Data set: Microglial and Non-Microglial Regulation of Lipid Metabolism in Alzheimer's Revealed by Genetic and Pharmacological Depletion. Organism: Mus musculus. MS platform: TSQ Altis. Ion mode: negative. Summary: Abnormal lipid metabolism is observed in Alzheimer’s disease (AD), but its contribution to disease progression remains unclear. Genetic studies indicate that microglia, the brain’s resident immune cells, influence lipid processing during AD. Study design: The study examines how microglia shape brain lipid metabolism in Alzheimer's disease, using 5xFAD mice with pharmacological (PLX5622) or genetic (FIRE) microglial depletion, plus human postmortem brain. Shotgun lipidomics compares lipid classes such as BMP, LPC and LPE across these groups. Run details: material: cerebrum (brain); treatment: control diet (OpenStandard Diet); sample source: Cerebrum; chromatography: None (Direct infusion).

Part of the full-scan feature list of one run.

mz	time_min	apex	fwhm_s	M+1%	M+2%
617.3	0.79	8.7e4	12	-	-
643.8	0.79	7.5e4	30	-	-
707.5	0.79	7.4e4	3	-	-
724.0	0.79	6.7e4	14	-	-
918.5	0.79	5.8e4	10	-	-
937.5	0.79	5.0e4	5	-	-
723.5	0.80	8.6e4	5	-	-
602.1	0.80	8.5e4	8	-	-
668.9	0.80	6.9e4	6	-	-
759.2	0.80	6.6e4	25	-	-
785.3	0.80	6.5e4	6	-	-
863.2	0.80	5.8e4	4	-	-
919.1	0.80	4.8e4	30	-	-
972.8	0.80	3.9e4	8	-	-
961.9	0.80	3.4e4	5	-	-
745.0	0.82	9.2e4	6	-	-
812.6	0.82	7.1e4	17	-	-
654.4	0.82	6.8e4	10	-	-
650.7	0.82	5.6e4	10	-	-
987.3	0.82	5.5e4	4	-	-
808.0	0.82	5.0e4	11	-	-
870.1	0.82	4.9e4	12	-	-
799.1	0.82	4.9e4	11	-	-
912.5	0.82	4.8e4	4	-	-
917.4	0.82	4.3e4	7	-	-
891.5	0.82	2.7e4	3	-	-
660.9	0.83	8.0e4	43	-	-
601.2	0.83	7.9e4	10	-	-
689.5	0.83	7.8e4	5	-	-
725.6	0.83	7.1e4	6	-	-
703.8	0.83	7.0e4	10	-	-
718.1	0.83	7.0e4	6	-	-
681.8	0.83	6.5e4	10	-	-
633.3	0.83	6.4e4	13	-	-
698.2	0.83	6.2e4	6	-	-
676.0	0.83	5.7e4	10	-	-
668.5	0.83	5.5e4	8	-	-
875.9	0.83	5.5e4	5	-	-
922.7	0.83	5.2e4	11	-	-
608.4	0.84	7.1e4	6	-	-
603.9	0.84	6.9e4	15	-	-
935.8	0.84	6.5e4	5	66	-
673.8	0.84	6.5e4	5	-	-
817.2	0.84	6.0e4	6	83	-
639.7	0.84	5.9e4	11	-	-
663.3	0.84	5.8e4	13	-	-
932.5	0.84	5.3e4	9	-	-
692.3	0.84	5.0e4	6	-	-
974.5	0.84	4.6e4	7	-	-
950.5	0.84	4.1e4	10	-	-
859.8	0.84	3.4e4	9	-	-
810.5	0.86	7.4e4	14	-	-
887.5	0.86	6.2e4	4	-	-
960.7	0.86	5.5e4	6	-	-
798.2	0.86	5.4e4	12	-	-
892.1	0.86	5.3e4	11	67	-
947.8	0.86	4.9e4	22	-	-
976.0	0.86	4.3e4	9	-	-
776.8	0.87	9.3e4	6	-	-
688.0	0.87	9.1e4	9	-	-
620.1	0.87	8.4e4	5	-	-
749.1	0.87	8.4e4	12	-	-
753.0	0.87	7.6e4	5	-	-
616.7	0.87	7.4e4	22	-	-
640.6	0.87	6.9e4	13	-	-
706.4	0.87	6.5e4	7	-	-
843.2	0.87	6.3e4	6	-	-
873.2	0.87	5.3e4	5	-	-
880.3	0.87	5.2e4	10	-	-
829.9	0.87	4.9e4	5	-	-
667.0	0.87	4.2e4	5	-	-
859.0	0.88	7.5e4	6	-	-
903.8	0.88	5.7e4	6	-	-
618.2	0.88	5.2e4	4	-	-
991.2	0.88	4.9e4	7	-	-
838.5	0.90	9.8e4	17	-	-
911.2	0.90	5.3e4	11	-	-
813.8	0.90	4.8e4	23	-	-
869.0	0.90	3.7e4	4	-	-
684.5	0.91	9.8e4	34	69	-
738.3	0.91	9.4e4	3	-	-
703.4	0.91	7.6e4	2	-	-
823.3	0.91	4.8e4	6	-	-
613.4	0.92	8.1e4	6	-	-
997.2	0.92	5.7e4	8	-	-
990.1	0.92	3.5e4	6	-	-
704.3	0.94	8.2e4	19	-	-
956.0	0.94	5.1e4	6	91	-
668.1	0.94	4.6e4	14	-	-
903.2	0.94	4.3e4	11	-	-
919.0	0.94	4.3e4	5	-	-
